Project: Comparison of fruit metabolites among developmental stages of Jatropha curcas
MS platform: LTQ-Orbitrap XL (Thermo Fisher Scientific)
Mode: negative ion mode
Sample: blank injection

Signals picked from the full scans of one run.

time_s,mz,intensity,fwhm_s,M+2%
2206,251.085,7.1e4,10,-
2206,935.543,6.2e4,10,-
2206,188.709,5.7e4,401,-
2206,188.711,5.5e4,571,-
2206,251.051,4.1e4,10,-
2207,188.708,5.5e4,469,-
2209,188.708,5.6e4,555,-
2209,236.105,3.8e4,13,-
2211,188.682,3.7e4,110,-
2211,188.674,2.9e4,10,-
2212,188.708,5.5e4,630,-
2212,573.067,3.9e4,52,-
2212,577.281,3.5e4,19,-
2214,174.956,4.8e4,10,-
2214,728.233,3.1e4,27,-
2216,577.257,5.9e4,14,-
2216,451.291,3.7e4,31,-
2217,444.971,5.4e4,59,-
2217,791.654,3.4e4,23,-
2217,364.891,3.1e4,62,-
2219,581.227,4.5e4,19,-
2219,707.359,3.2e4,28,-
2219,765.486,3.0e4,7,-
2221,649.364,6.1e4,12,-
2221,444.089,5.8e4,42,-
2221,577.200,4.8e4,16,-
2221,964.504,4.8e4,27,-
2221,570.101,4.2e4,16,-
2221,430.972,4.0e4,59,-
2223,801.463,6.7e4,9,-
2223,462.909,4.2e4,42,-
2223,878.332,3.9e4,19,-
2224,577.289,6.3e4,12,-
2224,344.978,3.1e4,18,-
2226,577.245,5.7e4,19,-
2226,188.739,3.1e4,23,-
2228,408.268,5.0e4,9,-
2228,577.372,4.4e4,14,-
2228,197.915,3.3e4,33,-
2232,520.215,4.7e4,32,-
